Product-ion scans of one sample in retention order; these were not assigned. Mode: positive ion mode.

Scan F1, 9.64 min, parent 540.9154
mz: 129.989 132.988 134.999 178.097 191.030 197.979 200.951 201.959 202.956 211.119 225.105 226.955 255.118 265.956 268.947 271.139 296.983 306.901 308.144 336.930 344.915 353.158 382.298 403.320 425.886 431.209 447.759 465.230 472.258 508.280 521.280 532.858 538.399
Rel. Int.: 0.18 0.16 0.20 0.23 0.21 0.14 1.00 0.13 0.16 0.19 0.14 0.63 0.20 0.11 0.13 0.08 0.10 0.10 0.10 0.21 0.07 0.12 0.10 0.16 0.11 0.15 0.14 0.12 0.21 0.09 0.06 0.12 0.13

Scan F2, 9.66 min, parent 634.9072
mz: 151.110 158.966 158.997 200.952 226.951 226.995 227.952 230.074 230.735 239.004 245.069 263.117 264.187 278.104 279.160 289.096 293.966 294.935 298.858 320.863 336.926 355.383 358.157 362.929 369.308 411.890 426.280 433.894 498.857 524.866 550.304 566.798 567.320 592.808 632.422 633.137
Rel. Int.: 0.06 0.39 0.06 0.07 1.00 0.08 0.13 0.06 0.07 0.07 0.07 0.08 0.06 0.10 0.07 0.11 0.06 0.12 0.06 0.07 0.06 0.07 0.06 0.10 0.06 0.07 0.08 0.06 0.07 0.06 0.06 0.07 0.08 0.06 0.07 0.07

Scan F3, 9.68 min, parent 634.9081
mz: 155.070 158.966 159.965 174.956 200.956 216.916 226.951 227.957 249.077 277.172 294.854 294.935 295.213 298.914 307.226 315.906 343.169 362.929 365.038 367.167 388.883 389.084 425.200 430.833 431.916 446.901 447.902 497.405 505.753 505.830 530.348 562.359 569.446 573.503 598.916 633.392
Rel. Int.: 0.05 0.20 0.04 0.04 0.05 0.06 1.00 0.06 0.06 0.06 0.06 0.12 0.04 0.04 0.04 0.04 0.07 0.06 0.04 0.04 0.04 0.05 0.06 0.04 0.05 0.05 0.04 0.05 0.05 0.05 0.05 0.04 0.04 0.05 0.05 0.07

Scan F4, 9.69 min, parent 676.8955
mz: 106.945 129.982 158.959 200.951 202.958 226.949 242.934 270.973 294.963 319.222 336.921 336.996 338.926 362.927 363.291 366.195 379.180 393.300 397.332 404.922 411.172 421.903 442.867 455.325 472.911 473.829 497.991 502.317 514.911 545.460 582.533 586.503 593.866 620.766 632.799 675.391
Rel. Int.: 0.13 0.20 0.11 1.00 0.12 0.13 0.15 0.28 0.13 0.16 0.32 0.13 0.12 0.11 0.13 0.11 0.12 0.18 0.11 0.22 0.12 0.11 0.12 0.13 0.11 0.12 0.18 0.15 0.12 0.13 0.12 0.16 0.18 0.14 0.12 0.13

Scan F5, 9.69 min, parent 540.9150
mz: 129.989 132.990 135.001 158.960 159.038 184.893 197.079 200.950 202.973 211.099 224.890 226.946 228.962 237.143 240.916 253.139 268.935 270.851 273.171 283.148 294.943 306.919 323.145 336.953 337.015 338.946 368.197 378.901 383.943 407.295 413.751 428.984 448.813 448.872 499.391 538.593
Rel. Int.: 0.09 0.07 0.08 0.07 0.06 0.08 0.10 1.00 0.04 0.09 0.11 0.08 0.08 0.07 0.06 0.08 0.14 0.05 0.08 0.07 0.05 0.06 0.06 0.09 0.06 0.07 0.07 0.05 0.04 0.09 0.06 0.07 0.06 0.04 0.08 0.08

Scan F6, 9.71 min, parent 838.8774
mz: 90.977 158.962 203.029 226.952 228.959 229.064 251.135 260.766 274.911 294.939 310.941 325.159 357.157 362.923 398.201 404.909 410.870 430.913 431.895 431.925 432.905 434.878 498.897 499.952 502.010 566.888 567.866 567.909 602.809 634.903 680.811 767.776 774.696 777.528 795.753 818.812
Rel. Int.: 0.23 0.25 0.13 0.73 0.25 0.13 0.15 0.15 0.19 0.18 0.17 0.20 0.14 0.44 0.15 0.14 0.19 1.00 0.19 0.35 0.16 0.18 0.43 0.20 0.21 0.27 0.19 0.14 0.20 0.14 0.14 0.14 0.17 0.14 0.18 0.16

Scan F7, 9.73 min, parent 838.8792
mz: 158.962 174.937 203.033 219.109 226.954 294.945 317.252 334.284 343.045 362.928 378.898 379.922 396.876 411.875 417.139 420.879 430.918 431.913 432.939 443.278 446.897 450.206 472.904 472.938 498.903 500.905 566.883 608.868 667.558 668.818 679.816 692.808 753.425 770.819 770.858 800.833
Rel. Int.: 0.23 0.12 0.16 0.12 1.00 0.14 0.12 0.11 0.15 0.54 0.12 0.11 0.16 0.14 0.13 0.11 0.96 0.17 0.14 0.11 0.12 0.13 0.16 0.13 0.20 0.13 0.18 0.12 0.17 0.16 0.12 0.11 0.13 0.11 0.14 0.11

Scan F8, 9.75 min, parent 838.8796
mz: 216.925 226.951 270.982 285.925 294.940 336.912 362.929 363.926 364.928 413.282 417.919 430.914 431.923 432.848 437.926 444.867 446.897 489.898 496.327 497.840 498.908 499.901 520.804 546.809 552.160 566.891 597.276 599.891 614.811 631.113 634.893 636.449 639.792 671.775 739.602 835.612
Rel. Int.: 0.15 0.89 0.13 0.11 0.14 0.13 1.00 0.10 0.11 0.14 0.12 0.91 0.31 0.11 0.12 0.11 0.12 0.11 0.10 0.11 0.24 0.12 0.12 0.14 0.10 0.14 0.11 0.11 0.13 0.10 0.11 0.14 0.11 0.14 0.11 0.13

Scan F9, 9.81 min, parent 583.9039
mz: 107.966 109.971 158.963 191.063 193.077 200.956 223.098 226.952 227.947 242.939 243.941 245.117 245.953 262.915 278.188 294.940 298.310 335.220 336.931 348.894 362.924 391.270 398.873 400.979 404.902 434.174 448.835 456.860 463.319 465.213 492.863 509.256 527.333 554.445 580.356 582.347
Rel. Int.: 0.12 0.16 0.11 0.17 0.16 0.20 0.14 1.00 0.15 0.14 0.84 0.30 0.15 0.17 0.19 0.14 0.18 0.13 0.13 0.13 0.16 0.13 0.18 0.19 0.12 0.15 0.11 0.14 0.12 0.12 0.14 0.12 0.14 0.16 0.14 0.18

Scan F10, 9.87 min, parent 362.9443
mz: 90.979 104.970 148.118 158.963 189.131 193.090 226.953 232.052 240.054 243.284 262.195 271.161 284.304 286.180 295.106 319.172 347.236 358.903 361.226 361.267
Rel. Int.: 0.16 0.14 0.08 1.00 0.17 0.17 0.43 0.08 0.17 0.12 0.12 0.11 0.18 0.11 0.17 0.16 0.12 0.08 0.16 0.16

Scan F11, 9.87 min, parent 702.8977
mz: 158.962 200.950 226.952 227.955 228.958 251.170 280.885 294.940 295.931 329.143 349.231 362.926 363.283 363.929 364.931 371.169 379.909 382.886 393.295 398.149 429.850 430.838 430.913 431.928 437.892 450.813 450.977 545.287 559.883 564.512 568.800 633.874 643.501 668.837 699.554 700.881
Rel. Int.: 0.17 0.05 1.00 0.10 0.06 0.04 0.04 0.16 0.04 0.06 0.05 0.21 0.05 0.04 0.05 0.06 0.04 0.06 0.06 0.04 0.04 0.05 0.12 0.04 0.05 0.04 0.04 0.04 0.04 0.05 0.05 0.04 0.05 0.05 0.04 0.04

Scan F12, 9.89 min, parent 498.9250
mz: 123.039 151.073 158.964 160.971 161.019 202.927 224.884 226.950 227.125 234.847 249.161 251.952 262.959 265.985 280.892 296.095 297.916 298.907 354.097 371.173 425.220 429.305 441.142 452.839 454.377 455.145 455.218 463.270 481.374 497.280 497.397
Rel. Int.: 0.05 0.06 0.65 0.08 0.07 0.07 0.06 0.54 0.04 0.06 0.04 0.03 0.05 0.06 0.02 0.04 0.05 0.05 0.05 0.05 0.04 0.06 0.06 0.04 0.05 0.04 0.04 0.07 0.04 0.03 1.00

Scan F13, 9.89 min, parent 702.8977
mz: 108.946 158.961 198.960 200.950 226.951 227.950 234.161 293.134 294.942 295.941 306.887 314.199 336.919 346.995 362.926 363.931 364.923 365.752 400.288 414.779 427.011 430.832 430.912 438.904 467.120 479.878 489.896 498.928 531.480 558.800 563.378 564.540 627.507 639.292 643.430 700.564
Rel. Int.: 0.05 0.19 0.05 0.05 1.00 0.04 0.05 0.06 0.13 0.05 0.05 0.06 0.05 0.05 0.13 0.04 0.05 0.04 0.05 0.06 0.05 0.05 0.16 0.07 0.04 0.05 0.04 0.04 0.04 0.05 0.04 0.05 0.04 0.04 0.04 0.04

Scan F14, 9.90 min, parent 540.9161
mz: 123.044 129.985 130.955 133.979 134.999 158.964 184.888 197.976 200.951 201.953 202.986 226.956 237.106 252.872 252.901 264.261 265.962 267.061 270.847 307.110 336.868 338.920 345.281 365.208 393.307 441.255 484.182 497.293 503.383 506.388 538.329 539.283
Rel. Int.: 0.11 0.09 0.08 0.09 0.10 0.12 0.10 0.12 1.00 0.08 0.10 0.24 0.09 0.08 0.06 0.12 0.07 0.09 0.09 0.08 0.07 0.11 0.11 0.08 0.12 0.12 0.04 0.07 0.07 0.12 0.04 0.07

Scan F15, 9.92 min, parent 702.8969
mz: 90.979 158.964 165.057 172.093 176.957 206.089 226.951 227.957 238.933 269.209 278.184 292.347 294.942 335.143 336.923 337.256 348.956 354.896 362.931 362.983 363.173 363.932 364.920 427.135 430.918 434.895 486.282 507.334 544.883 559.870 584.899 589.794 634.874 696.074 699.423 700.450
Rel. Int.: 0.09 0.36 0.06 0.05 0.05 0.07 1.00 0.05 0.06 0.05 0.07 0.06 0.36 0.07 0.08 0.07 0.06 0.07 0.37 0.07 0.05 0.09 0.07 0.06 0.12 0.06 0.06 0.05 0.06 0.06 0.08 0.05 0.06 0.06 0.07 0.09

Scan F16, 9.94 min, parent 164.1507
mz: 59.961 93.072 105.062 106.065 107.085 118.068 118.970 120.080 121.050 121.087 122.099 132.081 133.074 133.986 134.057 134.096 135.103 135.903 136.105 146.095 147.944 148.112 149.077 149.119 150.041 150.119 150.189 151.169
Rel. Int.: 0.05 0.05 0.11 0.19 0.10 0.06 0.09 0.08 0.07 0.06 0.03 0.08 0.07 0.02 0.05 0.74 1.00 0.07 0.14 0.08 0.03 0.27 0.09 0.32 0.03 0.06 0.06 0.04

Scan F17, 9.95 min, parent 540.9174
mz: 129.985 135.003 158.965 172.103 174.953 174.987 177.092 200.951 201.010 201.959 202.848 216.922 217.764 221.134 226.954 239.091 239.971 242.931 266.983 268.856 270.983 276.927 324.166 343.221 362.923 372.172 408.208 448.269 451.926 476.159 476.228 510.334 520.577 539.351
Rel. Int.: 0.09 0.17 0.22 0.15 0.13 0.11 0.15 1.00 0.05 0.09 0.05 0.10 0.11 0.11 0.14 0.08 0.12 0.14 0.06 0.14 0.12 0.05 0.12 0.09 0.11 0.10 0.07 0.12 0.12 0.05 0.10 0.12 0.09 0.11

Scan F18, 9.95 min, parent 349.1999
mz: 179.065 235.134 235.168 241.114 249.105 256.264 279.088 289.175 332.224 347.296
Rel. Int.: 0.90 0.98 0.78 0.69 0.84 0.84 1.00 0.90 0.76 0.86

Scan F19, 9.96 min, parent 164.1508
mz: 91.049 93.069 94.076 106.065 107.074 109.079 117.056 118.064 120.079 121.087 121.918 122.094 133.077 134.096 135.104 135.960 136.106 144.139 145.094 146.096 148.110 149.077 149.118 150.118
Rel. Int.: 0.05 0.04 0.06 0.08 0.15 0.09 0.08 0.08 0.07 0.09 0.06 0.07 0.06 0.86 1.00 0.06 0.19 0.02 0.06 0.08 0.22 0.07 0.31 0.06

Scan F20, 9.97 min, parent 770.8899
mz: 90.981 158.962 184.070 185.077 223.240 226.951 227.960 228.952 270.988 293.997 294.942 295.948 301.193 326.887 354.911 358.003 362.928 364.934 430.912 432.930 434.878 435.347 437.871 456.842 490.796 492.172 498.904 499.920 501.853 503.375 533.501 546.808 570.890 624.853 751.861 768.548
Rel. Int.: 0.10 0.17 0.11 0.08 0.08 1.00 0.18 0.10 0.13 0.10 0.30 0.13 0.08 0.09 0.08 0.10 0.76 0.10 0.41 0.14 0.10 0.08 0.08 0.08 0.09 0.12 0.09 0.09 0.09 0.09 0.10 0.10 0.08 0.10 0.08 0.10

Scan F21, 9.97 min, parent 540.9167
mz: 129.990 135.002 138.132 158.964 188.037 200.952 203.063 221.113 226.950 235.186 243.949 252.880 259.102 267.855 270.979 298.921 309.133 310.829 311.155 336.938 338.924 357.837 419.189 444.824 451.477 464.235 466.871 467.400 505.914 506.859 513.088 513.151 513.625 521.535 537.282 539.267
Rel. Int.: 0.17 0.20 0.15 0.12 0.10 1.00 0.09 0.14 0.09 0.04 0.10 0.11 0.04 0.07 0.13 0.07 0.16 0.09 0.09 0.13 0.08 0.10 0.09 0.10 0.13 0.09 0.08 0.14 0.05 0.08 0.05 0.08 0.04 0.09 0.11 0.10

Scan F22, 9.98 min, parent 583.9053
mz: 107.963 158.961 165.098 169.103 174.937 200.962 207.956 226.952 228.952 229.824 242.927 242.952 243.944 246.723 269.035 271.978 293.359 296.990 300.240 309.865 310.920 312.966 342.160 356.280 366.892 371.170 394.887 417.260 429.136 451.236 463.892 505.842 580.517 580.575 582.341 582.379
Rel. Int.: 0.26 0.29 0.16 0.11 0.54 0.22 0.25 1.00 0.18 0.12 0.46 0.28 0.45 0.15 0.15 0.26 0.11 0.11 0.15 0.19 0.16 0.18 0.13 0.20 0.24 0.12 0.17 0.16 0.16 0.17 0.17 0.16 0.11 0.13 0.14 0.15

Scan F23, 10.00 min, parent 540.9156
mz: 129.985 130.989 135.004 137.055 158.965 181.084 199.930 200.863 200.952 200.992 201.224 201.956 208.953 226.002 226.950 256.162 268.937 270.974 297.237 298.914 307.145 311.004 314.266 333.167 336.923 338.968 339.041 339.191 350.861 379.912 423.207 474.322 514.861 538.310 538.347 539.248
Rel. Int.: 0.11 0.15 0.35 0.15 0.14 0.12 0.15 0.15 1.00 0.06 0.09 0.11 0.10 0.17 0.15 0.12 0.15 0.13 0.13 0.08 0.19 0.14 0.12 0.12 0.09 0.07 0.10 0.08 0.11 0.14 0.09 0.13 0.13 0.20 0.08 0.11

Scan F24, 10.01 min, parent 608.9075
mz: 135.004 158.962 200.875 200.951 201.953 226.955 227.953 249.184 249.901 255.221 265.965 268.937 268.961 269.961 270.976 272.009 277.104 314.190 336.829 336.926 337.001 337.041 337.999 338.969 340.022 342.802 350.241 357.142 428.100 429.237 543.182 576.379 605.447 605.516 606.917 607.400
Rel. Int.: 0.09 0.16 0.10 1.00 0.09 0.16 0.09 0.07 0.08 0.07 0.09 0.09 0.08 0.09 0.15 0.08 0.10 0.08 0.09 0.13 0.07 0.11 0.10 0.07 0.10 0.09 0.07 0.09 0.08 0.07 0.08 0.08 0.07 0.10 0.08 0.08

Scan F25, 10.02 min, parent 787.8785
mz: 120.956 158.969 160.974 183.061 200.958 226.952 239.958 242.916 243.021 243.937 294.862 311.924 336.917 362.939 363.929 377.954 378.921 379.927 380.954 381.918 400.871 404.912 405.928 446.153 446.906 448.929 455.322 514.882 519.130 534.837 540.883 587.908 600.853 620.921 649.769 784.723
Rel. Int.: 0.16 0.29 0.18 0.18 0.18 1.00 0.18 0.18 0.17 0.37 0.15 0.19 0.17 0.19 0.16 0.16 0.22 0.18 0.17 0.16 0.16 0.20 0.23 0.19 0.19 0.19 0.16 0.16 0.22 0.19 0.16 0.21 0.16 0.17 0.16 0.19

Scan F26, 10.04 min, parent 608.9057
mz: 123.040 135.004 142.955 158.964 179.103 184.064 197.980 200.953 201.951 221.117 221.973 226.952 228.954 242.923 242.975 252.880 255.228 268.943 270.027 270.982 278.899 310.922 329.145 336.928 342.883 379.923 403.102 459.430 462.348 466.874 484.895 544.872 576.724 606.425 606.475 607.325
Rel. Int.: 0.10 0.09 0.06 0.08 0.07 0.07 0.15 1.00 0.08 0.08 0.07 0.11 0.06 0.09 0.12 0.07 0.08 0.07 0.07 0.10 0.07 0.07 0.09 0.10 0.09 0.08 0.08 0.06 0.10 0.07 0.06 0.08 0.07 0.08 0.07 0.10

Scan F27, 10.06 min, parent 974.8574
mz: 226.948 243.937 281.136 294.140 299.007 308.874 362.928 363.200 381.217 404.913 414.261 430.917 437.184 485.217 488.871 494.130 498.914 505.185 515.887 566.886 567.927 570.848 577.448 619.537 631.827 634.889 635.872 676.880 681.569 702.859 704.543 734.840 770.848 791.250 906.852 965.818
Rel. Int.: 1.00 0.15 0.18 0.13 0.16 0.15 0.21 0.14 0.14 0.14 0.15 0.75 0.18 0.14 0.14 0.13 0.33 0.14 0.14 0.27 0.21 0.14 0.14 0.14 0.15 0.32 0.15 0.15 0.13 0.13 0.13 0.16 0.17 0.15 0.20 0.13

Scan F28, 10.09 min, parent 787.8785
mz: 133.084 139.036 158.964 184.071 200.948 226.950 227.961 242.924 243.944 303.156 310.924 311.933 329.229 337.156 362.926 363.915 376.900 378.905 379.915 401.251 414.997 417.152 446.904 447.905 464.868 470.998 472.896 514.877 540.882 549.961 607.320 649.739 662.775 728.781 731.502 786.067
Rel. Int.: 0.17 0.17 0.25 0.19 0.28 1.00 0.17 0.39 0.15 0.17 0.19 0.31 0.16 0.17 0.17 0.16 0.18 0.43 0.23 0.18 0.17 0.16 0.21 0.24 0.17 0.17 0.17 0.26 0.16 0.18 0.15 0.17 0.15 0.15 0.14 0.17

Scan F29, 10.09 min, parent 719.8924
mz: 134.994 158.961 174.952 181.123 200.954 226.043 226.950 228.964 243.943 261.946 263.129 270.981 310.838 311.926 316.860 329.236 362.919 375.942 378.916 379.914 398.879 404.911 447.105 447.903 448.912 453.859 489.890 495.368 518.365 582.891 593.369 598.840 624.821 686.965 711.790 717.403
Rel. Int.: 0.11 0.09 0.14 0.12 0.19 0.16 1.00 0.13 0.17 0.10 0.10 0.20 0.10 0.11 0.08 0.10 0.18 0.10 0.19 0.14 0.10 0.11 0.10 0.14 0.09 0.10 0.09 0.10 0.10 0.09 0.11 0.10 0.11 0.09 0.09 0.16

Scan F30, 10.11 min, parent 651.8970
mz: 107.969 111.084 158.964 174.952 197.968 200.944 218.916 221.112 221.154 226.949 226.996 240.091 240.903 242.927 243.940 280.135 297.079 303.223 310.905 310.976 311.934 325.068 327.196 332.916 371.169 378.943 404.911 421.873 447.926 468.054 497.279 517.360 583.824 648.209 649.324 649.398
Rel. Int.: 0.16 0.15 0.28 0.25 0.11 0.17 0.14 0.12 0.12 1.00 0.11 0.12 0.13 0.13 0.37 0.16 0.18 0.16 0.12 0.13 0.14 0.13 0.14 0.12 0.11 0.14 0.16 0.13 0.12 0.13 0.12 0.11 0.14 0.17 0.15 0.13

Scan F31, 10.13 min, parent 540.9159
mz: 129.989 135.000 140.139 158.961 191.101 197.974 200.952 201.956 212.066 226.952 227.954 265.963 267.052 268.944 270.975 295.155 298.911 303.335 336.934 351.220 362.931 381.292 503.527 506.792 507.245 507.281 508.752 521.412 538.339 539.228 539.330 539.406
Rel. Int.: 0.07 0.20 0.11 0.11 0.09 0.11 1.00 0.14 0.08 0.19 0.11 0.11 0.11 0.11 0.13 0.10 0.08 0.06 0.09 0.09 0.10 0.07 0.12 0.10 0.11 0.12 0.11 0.11 0.13 0.06 0.12 0.08

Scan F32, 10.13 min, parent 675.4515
mz: 129.987 158.960 194.045 200.950 216.925 226.951 228.959 265.973 268.938 268.964 294.953 298.921 307.229 308.004 320.860 333.949 336.007 336.929 356.867 362.928 389.854 390.852 401.927 404.922 447.903 459.351 484.826 490.355 490.897 585.515 609.360 613.558 640.844 664.809 672.435 673.546
Rel. Int.: 0.10 0.10 0.13 1.00 0.11 0.64 0.14 0.17 0.14 0.12 0.11 0.12 0.11 0.11 0.10 0.10 0.14 0.44 0.09 0.11 0.10 0.11 0.10 0.13 0.09 0.11 0.10 0.10 0.13 0.11 0.11 0.10 0.11 0.11 0.10 0.13

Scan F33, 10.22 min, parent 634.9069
mz: 148.955 158.964 176.933 182.999 226.952 227.201 227.222 227.264 227.955 228.956 243.213 265.172 270.975 286.898 291.127 335.344 361.844 362.866 362.932 373.259 394.880 404.905 408.212 410.914 430.908 443.894 459.113 459.846 466.395 507.398 545.860 552.230 574.530 592.422 598.819 631.598
Rel. Int.: 0.05 0.17 0.06 0.07 1.00 0.04 0.05 0.04 0.10 0.04 0.04 0.06 0.05 0.05 0.06 0.05 0.06 0.05 0.19 0.06 0.06 0.05 0.05 0.07 0.06 0.05 0.05 0.06 0.06 0.04 0.04 0.04 0.05 0.05 0.05 0.04

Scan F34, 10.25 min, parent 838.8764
mz: 158.961 173.044 190.922 200.956 226.951 228.962 294.939 362.847 362.928 363.924 364.929 365.894 374.151 382.112 409.285 412.860 430.837 430.916 431.916 437.888 445.874 447.902 463.206 474.952 489.894 498.902 499.900 502.875 508.128 519.369 533.180 566.890 585.419 677.833 678.782 707.822
Rel. Int.: 0.10 0.12 0.10 0.09 0.85 0.10 0.32 0.12 0.51 0.09 0.12 0.12 0.10 0.12 0.11 0.10 0.10 1.00 0.10 0.09 0.11 0.11 0.11 0.10 0.11 0.23 0.37 0.09 0.11 0.10 0.10 0.31 0.18 0.13 0.10 0.14

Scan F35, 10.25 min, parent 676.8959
mz: 158.964 175.957 200.952 219.179 226.952 227.957 233.148 235.131 242.983 254.109 265.966 268.933 268.954 270.975 275.155 331.154 336.922 378.909 383.923 398.924 401.245 404.912 405.914 424.888 441.305 448.943 472.340 472.907 488.865 492.375 515.882 550.809 587.858 609.865 625.829 673.576
Rel. Int.: 0.12 0.15 1.00 0.13 0.52 0.13 0.15 0.13 0.12 0.13 0.17 0.24 0.15 0.13 0.13 0.13 0.83 0.16 0.15 0.15 0.14 0.38 0.14 0.19 0.12 0.13 0.16 0.13 0.12 0.13 0.12 0.15 0.17 0.13 0.12 0.13

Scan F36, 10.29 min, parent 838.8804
mz: 158.962 200.948 217.010 226.950 226.994 227.957 243.943 266.145 270.975 294.940 308.892 310.906 336.924 362.929 366.865 393.284 429.875 430.915 431.921 432.918 464.906 469.318 498.903 504.117 519.410 535.259 565.942 566.894 634.848 634.888 685.686 692.855 702.870 787.763 788.830 826.736
Rel. Int.: 0.22 0.11 0.12 0.60 0.18 0.23 0.09 0.11 0.13 0.51 0.10 0.10 0.10 1.00 0.12 0.10 0.10 0.88 0.10 0.09 0.13 0.11 0.41 0.13 0.11 0.12 0.15 0.29 0.09 0.10 0.11 0.10 0.12 0.11 0.10 0.09

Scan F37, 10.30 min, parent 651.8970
mz: 106.951 158.964 174.953 176.957 200.950 223.172 226.952 228.956 242.924 243.941 244.923 244.989 251.192 294.936 310.923 323.142 336.931 345.152 354.259 362.927 363.044 363.154 379.258 380.814 380.954 397.189 413.261 443.910 462.886 465.231 469.072 515.752 539.804 625.814 648.556 649.469
Rel. Int.: 0.12 0.27 0.10 0.13 0.16 0.12 1.00 0.16 0.21 0.18 0.14 0.10 0.10 0.11 0.10 0.14 0.10 0.10 0.11 0.16 0.12 0.11 0.11 0.11 0.12 0.10 0.12 0.11 0.11 0.13 0.13 0.12 0.13 0.14 0.13 0.15

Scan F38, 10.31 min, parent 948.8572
mz: 135.000 158.963 200.952 226.951 242.924 294.945 333.948 336.930 362.934 364.923 397.283 404.928 437.192 446.907 469.911 469.946 472.906 498.899 502.873 540.888 542.938 543.921 558.842 566.895 593.375 608.768 608.879 610.891 676.853 679.833 725.117 767.774 806.148 855.819 859.882 870.806
Rel. Int.: 0.13 0.27 0.24 1.00 0.17 0.14 0.15 0.22 0.26 0.13 0.19 0.23 0.12 0.14 0.19 0.16 0.17 0.16 0.15 0.16 0.14 0.13 0.14 0.15 0.14 0.13 0.22 0.13 0.30 0.20 0.13 0.19 0.15 0.13 0.15 0.14

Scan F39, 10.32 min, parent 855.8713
mz: 90.978 158.961 174.958 175.941 200.953 226.950 243.933 265.964 294.942 304.111 311.917 336.911 362.928 378.904 379.922 380.909 430.915 446.905 447.902 448.807 448.896 498.891 514.885 514.932 515.872 540.899 549.104 582.887 583.870 624.891 648.888 676.879 702.973 745.798 755.684 853.166
Rel. Int.: 0.14 0.41 0.19 0.14 0.15 1.00 0.18 0.14 0.14 0.15 0.14 0.16 0.16 0.23 0.30 0.20 0.27 0.17 0.20 0.12 0.12 0.23 0.22 0.17 0.14 0.12 0.16 0.14 0.14 0.12 0.12 0.19 0.14 0.15 0.13 0.15

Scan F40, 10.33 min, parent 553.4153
mz: 129.984 142.935 158.962 189.097 200.953 208.944 216.926 221.157 226.954 230.061 230.926 249.151 265.965 269.109 280.955 287.136 298.349 311.277 312.912 313.180 314.184 314.213 333.788 336.929 381.266 411.264 415.078 422.196 438.233 471.344 510.273 546.784 550.461 550.635 551.365 551.615
Rel. Int.: 0.11 0.09 0.10 0.08 0.10 0.13 0.10 0.10 0.11 0.08 0.09 0.08 0.09 0.08 0.08 0.09 0.14 0.12 0.10 1.00 0.14 0.12 0.10 0.09 0.09 0.09 0.08 0.13 0.10 0.12 0.08 0.08 0.09 0.40 0.19 0.26

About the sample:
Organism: Acropora yongei
Instrument: maXis
Study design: Acropora yongei corals were examined for changes in platelet-activating factor (PAF) and related lipids under tissue growth, shading versus higher UV light, and competitive interactions.
Method: C18 UPLC, positive ESI, maXis Q-TOF
Extract: 70% methanol
Material: coral tissue extract
Project: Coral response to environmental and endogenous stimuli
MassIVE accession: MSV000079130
